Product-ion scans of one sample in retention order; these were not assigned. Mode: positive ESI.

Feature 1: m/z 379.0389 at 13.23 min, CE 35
    310.027/370
    310.970/1000

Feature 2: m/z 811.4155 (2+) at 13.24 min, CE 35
    308.152/62
    666.123/210
    679.815/432
    680.533/495
    722.700/220
    736.341/1000
    737.039/843
    788.066/318
    789.091/77
    793.572/132
    801.682/124
    994.433/72
    1065.469/133
    1066.518/67
    1164.505/265
    1165.545/195
    1221.562/115
    1222.593/71

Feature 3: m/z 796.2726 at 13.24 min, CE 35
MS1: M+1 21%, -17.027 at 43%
    454.958/299
    457.273/186
    479.308/455
    514.835/393
    552.674/301
    570.390/216
    584.170/277
    590.813/247
    610.232/186
    664.207/201
    722.558/540
    731.481/184
    753.107/1000
    756.019/674
    760.449/997
    763.516/438
    770.536/186
    775.623/303

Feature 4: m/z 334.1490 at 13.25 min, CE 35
    137.005/727
    172.098/323
    217.081/44
    245.170/50
    248.107/43
    263.185/55
    274.144/60
    275.904/882
    280.306/86
    281.000/1000
    287.936/147
    288.908/64
    290.137/86
    291.202/72
    293.179/57
    316.070/330
    324.731/154
    325.697/60

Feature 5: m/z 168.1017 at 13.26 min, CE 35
    151.090/1000

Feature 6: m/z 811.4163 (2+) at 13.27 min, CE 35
    666.095/87
    679.858/254
    680.560/246
    722.685/111
    727.652/41
    736.560/1000
    737.526/206
    788.124/156
    789.017/47
    793.695/56
    801.782/58
    1065.411/73
    1164.578/164
    1165.559/100
    1221.576/57

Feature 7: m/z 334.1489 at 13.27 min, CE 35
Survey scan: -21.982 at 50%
    119.095/63
    137.162/926
    172.173/518
    217.096/91
    234.123/46
    244.875/55
    246.106/48
    262.824/51
    275.965/936
    280.334/111
    281.000/1000
    287.907/227
    290.330/83
    292.954/96
    302.094/71
    305.667/66
    316.045/440
    317.028/86

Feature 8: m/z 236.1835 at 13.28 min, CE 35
    87.122/1000
    151.147/93
    166.074/838
    221.137/42

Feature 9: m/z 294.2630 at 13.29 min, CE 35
    204.016/149
    249.052/1000
    276.075/66

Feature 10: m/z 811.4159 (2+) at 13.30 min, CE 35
    666.133/133
    680.114/475
    681.062/73
    722.690/141
    727.734/53
    736.600/1000
    737.484/188
    788.126/202
    793.189/80
    794.046/46
    801.669/68
    1065.446/72
    1066.532/47
    1164.547/160
    1165.582/103
    1221.608/61

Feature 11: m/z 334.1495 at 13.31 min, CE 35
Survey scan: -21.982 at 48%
    137.175/479
    155.080/52
    172.184/1000
    217.027/62
    245.174/104
    251.230/55
    263.042/82
    269.725/48
    275.948/418
    281.013/979
    287.909/231
    292.246/57
    293.109/69
    302.194/56
    316.128/238
    317.290/81
    324.778/383
    325.718/62

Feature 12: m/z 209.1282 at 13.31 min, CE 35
    153.153/55
    163.008/214
    181.203/74
    191.050/658
    192.201/209
    192.994/1000

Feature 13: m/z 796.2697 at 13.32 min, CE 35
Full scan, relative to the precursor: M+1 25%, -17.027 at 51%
    288.044/327
    359.315/331
    396.879/273
    437.740/995
    585.685/336
    591.114/903
    620.314/307
    633.514/363
    642.220/743
    646.702/506
    649.388/975
    692.285/236
    709.355/606
    722.084/496
    759.530/1000
    760.541/536
    778.177/973
    779.376/236

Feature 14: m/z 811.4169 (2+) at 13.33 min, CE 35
    666.051/118
    680.066/451
    680.925/131
    722.335/60
    723.068/101
    736.577/1000
    737.584/180
    788.190/154
    793.268/68
    794.153/42
    801.801/70
    994.429/42
    1065.448/60
    1164.543/179
    1165.556/111
    1221.513/69
    1222.567/48

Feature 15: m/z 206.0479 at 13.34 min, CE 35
    160.052/1000

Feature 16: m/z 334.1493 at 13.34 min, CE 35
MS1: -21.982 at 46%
    137.112/727
    172.146/896
    201.052/79
    228.977/70
    245.073/78
    250.722/250
    263.051/72
    276.011/463
    280.949/1000
    288.064/129
    292.902/125
    295.973/79
    302.884/156
    306.042/67
    316.002/418
    316.963/82
    324.749/435
    325.782/120

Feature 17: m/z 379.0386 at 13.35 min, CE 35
    309.959/331
    310.957/1000

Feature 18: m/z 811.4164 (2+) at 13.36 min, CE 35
    665.998/106
    680.106/490
    681.051/100
    722.637/133
    727.706/45
    736.583/1000
    737.395/169
    738.055/43
    788.082/154
    789.105/62
    793.285/97
    801.844/67
    1065.426/64
    1066.467/46
    1164.586/175
    1165.534/92
    1221.592/59
    1222.551/42

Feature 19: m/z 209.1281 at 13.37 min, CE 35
    161.157/44
    162.089/53
    163.150/375
    181.207/56
    191.002/599
    192.031/137
    192.982/1000

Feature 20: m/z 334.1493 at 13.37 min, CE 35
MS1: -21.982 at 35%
    137.108/758
    172.198/402
    201.197/108
    229.105/141
    243.964/83
    263.017/130
    272.181/118
    276.024/306
    280.957/1000
    287.789/299
    288.735/74
    290.025/85
    293.057/109
    298.719/71
    316.127/406
    317.167/115
    319.051/90
    325.251/171

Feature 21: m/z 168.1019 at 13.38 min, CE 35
    151.057/1000

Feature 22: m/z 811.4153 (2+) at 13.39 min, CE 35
    665.827/73
    666.495/79
    680.106/491
    680.947/83
    722.368/58
    723.126/79
    736.596/1000
    737.508/174
    787.812/112
    788.673/95
    793.226/79
    793.985/46
    801.667/59
    1065.450/63
    1066.494/42
    1164.537/166
    1165.571/103
    1221.633/58

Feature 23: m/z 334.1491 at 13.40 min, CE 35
    137.144/896
    172.213/159
    201.160/67
    229.146/97
    244.227/77
    249.995/71
    250.755/138
    262.949/50
    276.023/285
    280.948/1000
    288.034/127
    289.036/80
    289.878/69
    292.888/44
    306.150/98
    311.698/53
    316.002/407
    324.761/336

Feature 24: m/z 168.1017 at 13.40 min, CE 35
    151.076/1000

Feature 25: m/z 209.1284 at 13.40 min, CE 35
    153.074/46
    161.016/62
    162.134/126
    163.119/677
    165.084/42
    181.180/59
    191.031/706
    193.131/1000

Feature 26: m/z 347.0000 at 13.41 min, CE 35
    169.175/147
    185.217/104
    199.023/61
    215.066/1000
    230.032/51
    234.265/47
    301.073/90
    305.982/102
    329.018/359
    337.214/40

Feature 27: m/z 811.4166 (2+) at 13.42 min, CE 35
    666.041/103
    679.806/239
    680.465/308
    722.571/132
    727.979/58
    736.564/1000
    737.502/204
    787.895/77
    788.552/146
    793.132/77
    801.754/62
    1065.466/63
    1066.507/53
    1164.521/146
    1165.550/85
    1221.512/68

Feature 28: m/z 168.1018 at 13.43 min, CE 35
    151.062/1000

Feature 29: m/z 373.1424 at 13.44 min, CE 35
    151.119/1000
    164.049/54
    168.159/937
    193.223/120
    206.038/365
    211.089/194
    311.071/48
    314.044/62
    327.125/57
    329.040/46
    354.952/222
    357.070/436

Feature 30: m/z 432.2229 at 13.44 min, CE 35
    151.080/832
    168.105/1000
    235.202/48
    259.920/52
    413.909/46

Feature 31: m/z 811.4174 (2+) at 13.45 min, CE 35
    666.016/124
    680.120/531
    681.079/57
    722.340/57
    722.941/76
    727.800/47
    736.572/1000
    737.474/206
    787.848/113
    788.583/83
    793.229/76
    801.684/72
    1065.503/71
    1066.494/57
    1164.598/187
    1165.559/99
    1221.568/57
    1222.553/52

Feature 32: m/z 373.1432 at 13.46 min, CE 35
    151.041/627
    168.063/1000
    193.104/67
    206.092/284
    211.180/80
    355.080/124
    356.952/158

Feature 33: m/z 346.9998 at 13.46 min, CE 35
    169.127/128
    185.157/99
    199.042/40
    215.049/1000
    226.120/55
    230.040/106
    274.975/65
    300.941/99
    303.067/42
    305.770/45
    329.115/381
    330.177/65

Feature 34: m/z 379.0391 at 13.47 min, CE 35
    309.956/337
    310.963/1000

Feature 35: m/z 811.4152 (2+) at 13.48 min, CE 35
    666.032/126
    679.793/261
    680.504/286
    722.659/121
    728.016/64
    736.553/1000
    737.483/184
    788.109/165
    788.988/52
    793.569/79
    801.757/61
    994.388/41
    1065.484/73
    1164.545/179
    1165.530/92
    1221.557/53
    1222.532/60

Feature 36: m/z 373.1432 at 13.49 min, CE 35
    151.057/836
    168.046/1000
    193.021/45
    206.090/362
    211.216/76
    355.112/136
    357.086/259

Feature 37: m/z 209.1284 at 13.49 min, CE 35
    161.022/80
    162.129/199
    163.064/855
    181.035/90
    190.993/665
    191.992/126
    192.971/1000
    200.009/62

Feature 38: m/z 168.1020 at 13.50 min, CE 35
    151.066/1000

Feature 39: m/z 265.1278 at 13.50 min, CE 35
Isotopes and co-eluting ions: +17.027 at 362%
    174.979/68
    179.144/53
    191.128/115
    202.205/58
    209.010/79
    219.083/46
    221.050/78
    229.152/47
    236.948/61
    237.907/43
    247.188/170
    249.004/1000
    250.034/153

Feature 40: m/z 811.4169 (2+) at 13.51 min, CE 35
    665.800/55
    666.533/75
    679.871/311
    680.593/264
    722.358/68
    723.069/69
    727.792/43
    736.615/1000
    737.546/142
    788.158/204
    793.195/64
    801.684/70
    1065.466/57
    1066.525/41
    1164.537/162
    1165.524/102
    1221.617/72

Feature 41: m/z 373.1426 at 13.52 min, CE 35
    151.146/760
    168.137/1000
    199.225/45
    206.072/252
    253.802/110
    259.815/109
    311.141/45
    315.321/55
    351.361/66
    355.161/173
    356.262/61
    357.139/553
    364.690/75

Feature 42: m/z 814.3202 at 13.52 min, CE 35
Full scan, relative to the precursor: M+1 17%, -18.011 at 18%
    344.032/214
    346.101/121
    437.857/476
    439.182/112
    440.097/979
    455.393/177
    534.103/132
    603.403/125
    604.292/192
    609.035/110
    680.790/110
    682.633/447
    683.818/108
    720.926/139
    738.351/1000
    739.463/233
    790.832/421
    796.125/191

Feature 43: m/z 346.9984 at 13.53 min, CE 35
    147.104/71
    169.137/81
    171.200/46
    185.199/220
    199.037/41
    215.057/1000
    230.203/90
    259.085/58
    285.097/42
    300.006/80
    301.073/144
    304.930/54
    305.955/112
    319.176/43
    328.119/52
    329.050/607
    330.156/52

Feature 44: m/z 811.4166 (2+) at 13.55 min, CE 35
    665.805/67
    666.533/78
    680.078/501
    681.061/72
    722.676/131
    736.565/1000
    737.515/185
    787.830/91
    788.547/128
    793.203/60
    801.717/47
    994.460/44
    1065.468/66
    1164.534/163
    1165.481/98
    1221.615/65

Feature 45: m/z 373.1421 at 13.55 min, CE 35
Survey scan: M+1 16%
    151.101/533
    168.137/1000
    205.994/320
    211.120/48
    254.275/59
    259.905/137
    274.710/55
    298.205/78
    326.953/137
    328.975/125
    330.981/43
    332.042/47
    337.176/69
    350.679/42
    355.213/258
    357.113/687
    360.777/50
    365.296/57

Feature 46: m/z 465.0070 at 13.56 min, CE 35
    213.995/130
    231.998/51
    259.992/275
    359.000/44
    374.992/62
    376.109/53
    376.982/340
    419.025/135
    429.056/83
    446.936/1000

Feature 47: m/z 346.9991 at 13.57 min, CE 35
    112.937/70
    147.145/49
    169.100/101
    184.188/50
    215.129/1000
    230.039/126
    234.193/54
    258.961/68
    274.804/146
    278.163/68
    300.792/332
    302.155/52
    303.178/104
    305.900/165
    317.104/69
    329.163/816
    329.986/85
    337.738/156

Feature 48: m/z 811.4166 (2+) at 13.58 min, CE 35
    665.755/61
    666.503/64
    680.084/536
    680.979/94
    722.659/133
    727.671/51
    736.606/1000
    737.469/185
    787.798/91
    788.561/130
    793.185/91
    794.218/40
    801.978/51
    1065.498/74
    1164.491/172
    1165.528/103
    1221.570/90
    1222.663/51

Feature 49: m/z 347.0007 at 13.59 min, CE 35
    169.160/107
    183.927/76
    185.198/485
    198.917/80
    215.013/965
    229.893/98
    259.105/83
    265.844/89
    274.916/109
    300.912/318
    302.093/87
    303.057/66
    305.870/284
    319.031/86
    328.299/141
    329.026/1000
    330.219/171
    331.052/76

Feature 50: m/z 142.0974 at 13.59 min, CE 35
    97.980/1000
    114.015/79

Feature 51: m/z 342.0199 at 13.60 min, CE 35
    147.038/222
    149.050/212
    176.962/753
    178.097/1000
    251.062/134
    252.151/103
    273.956/838
    296.076/182
    297.998/151
    300.961/345
    305.328/96
    310.039/118
    323.214/182
    324.116/218
    325.186/140
    326.130/245
    327.118/125
    330.213/115

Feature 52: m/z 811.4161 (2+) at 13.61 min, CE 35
    666.111/115
    679.813/257
    680.492/286
    722.388/76
    723.052/91
    736.608/1000
    737.650/172
    788.175/159
    789.096/62
    793.543/100
    801.686/81
    1065.448/63
    1066.481/51
    1164.600/179
    1165.508/108
    1166.616/48
    1221.567/62
    1222.547/54

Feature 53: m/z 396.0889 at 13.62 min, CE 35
    160.021/42
    177.071/264
    209.039/40
    266.995/134
    306.033/1000

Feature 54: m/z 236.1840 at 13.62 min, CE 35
    151.107/89
    166.099/1000

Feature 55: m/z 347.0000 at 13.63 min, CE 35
    130.044/84
    169.087/81
    184.079/99
    185.134/384
    199.038/154
    215.209/913
    234.183/111
    245.212/91
    274.163/134
    280.703/185
    282.838/208
    288.207/175
    300.878/438
    305.905/407
    314.154/75
    319.094/170
    328.003/135
    329.095/1000

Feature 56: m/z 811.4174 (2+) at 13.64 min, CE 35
    666.029/126
    680.108/469
    680.962/113
    722.780/115
    736.590/1000
    737.495/178
    787.899/95
    788.583/112
    793.629/74
    801.622/56
    1065.438/67
    1164.538/143
    1165.529/116
    1221.518/62
    1222.547/41

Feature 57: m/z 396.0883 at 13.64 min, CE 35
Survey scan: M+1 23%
    177.005/256
    267.030/143
    306.065/1000

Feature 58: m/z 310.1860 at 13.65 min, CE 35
    202.069/118
    203.947/218
    211.204/42
    244.090/290
    245.155/68
    246.072/487
    247.012/97
    267.993/356
    268.955/44
    282.000/1000
    291.997/118
    301.267/113

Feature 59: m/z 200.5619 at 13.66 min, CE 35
    154.005/70
    156.115/127
    159.038/1000
    182.080/130

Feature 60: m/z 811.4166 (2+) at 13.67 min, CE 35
    666.033/133
    680.089/476
    681.015/93
    722.647/119
    727.633/42
    736.595/1000
    737.462/165
    787.879/104
    788.566/108
    793.193/56
    794.014/49
    801.722/57
    1065.500/81
    1164.507/157
    1165.572/90
    1221.583/66

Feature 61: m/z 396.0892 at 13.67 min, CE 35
    177.085/242
    267.090/137
    306.149/1000

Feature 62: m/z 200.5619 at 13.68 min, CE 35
    154.112/123
    158.956/1000
    172.145/46
    176.800/53
    182.118/148

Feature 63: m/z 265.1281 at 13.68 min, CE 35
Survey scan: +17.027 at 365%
    179.149/44
    191.150/90
    204.880/63
    209.000/46
    214.016/265
    219.091/149
    221.232/60
    235.077/924
    236.880/92
    238.025/57
    247.011/227
    248.174/66
    248.975/1000
    250.005/165
    256.031/147

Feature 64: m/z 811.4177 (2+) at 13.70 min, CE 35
    665.801/75
    666.509/72
    680.049/423
    681.004/78
    722.640/111
    736.575/1000
    737.573/146
    788.075/137
    788.934/50
    793.201/58
    801.737/66
    1065.534/56
    1164.550/135
    1165.521/78
    1221.562/56

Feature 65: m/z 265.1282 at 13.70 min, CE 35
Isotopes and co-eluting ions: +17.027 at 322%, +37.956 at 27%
    136.170/107
    191.101/117
    202.234/62
    208.902/55
    214.083/124
    219.008/126
    220.853/85
    222.976/51
    226.073/71
    229.276/55
    233.063/59
    235.060/632
    237.959/83
    247.084/429
    248.103/111
    249.011/1000
    250.034/262
    256.145/102

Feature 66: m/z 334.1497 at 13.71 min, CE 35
    137.129/700
    172.048/68
    201.169/144
    213.967/67
    231.243/65
    232.048/106
    244.112/68
    245.240/66
    250.180/66
    255.967/83
    263.067/68
    270.066/85
    273.899/175
    280.968/1000
    287.978/355
    316.039/460
    319.010/105
    325.012/144

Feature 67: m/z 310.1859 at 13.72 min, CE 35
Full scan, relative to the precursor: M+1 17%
    103.130/123
    177.078/47
    201.992/48
    203.957/117
    211.058/45
    244.035/226
    245.218/61
    246.052/395
    268.043/389
    268.959/54
    282.045/1000
    292.154/121
    293.250/47
    301.154/497

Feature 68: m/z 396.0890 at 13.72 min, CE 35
    160.097/40
    177.053/271
    208.906/41
    267.063/123
    306.071/1000

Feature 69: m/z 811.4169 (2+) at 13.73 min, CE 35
    666.075/116
    680.078/521
    680.983/78
    722.630/110
    736.573/1000
    737.500/197
    787.772/121
    788.453/79
    793.141/96
    793.950/49
    802.107/59
    1065.472/79
    1164.522/149
    1165.536/91
    1221.478/53
    1222.545/42

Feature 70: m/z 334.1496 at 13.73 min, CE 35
    119.018/46
    137.097/775
    173.063/42
    201.075/64
    263.009/41
    281.115/1000
    287.943/122
    298.208/62
    316.082/373

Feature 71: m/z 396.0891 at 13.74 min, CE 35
    177.063/235
    267.004/133
    306.042/1000

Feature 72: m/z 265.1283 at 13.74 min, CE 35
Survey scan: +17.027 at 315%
    178.913/114
    191.064/136
    209.027/54
    214.009/148
    219.147/97
    221.092/119
    222.991/67
    229.193/60
    234.248/57
    235.104/459
    237.063/57
    237.977/80
    242.192/62
    246.947/348
    248.242/149
    249.084/1000
    250.086/150
    256.309/217

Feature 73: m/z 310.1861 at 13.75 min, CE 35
    177.003/44
    201.963/75
    203.926/139
    209.142/56
    244.019/265
    246.096/454
    247.041/69
    267.982/291
    281.958/1000
    292.024/66
    301.195/223

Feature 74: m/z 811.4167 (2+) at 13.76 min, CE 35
    665.794/78
    666.509/82
    680.065/489
    681.011/96
    722.639/143
    727.613/53
    736.552/1000
    737.508/186
    787.820/104
    788.593/117
    793.113/55
    794.125/41
    801.800/60
    994.494/48
    1065.515/74
    1164.512/164
    1165.496/99
    1221.573/67

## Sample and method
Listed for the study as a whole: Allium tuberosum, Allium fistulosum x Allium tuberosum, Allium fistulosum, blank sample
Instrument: LTQ-FT (Thermo Fisher Scientific)
Sample: tissue: leaf; organism: Allium fistulosum x Allium tuberosum; cultivar: Nakamidori
Study: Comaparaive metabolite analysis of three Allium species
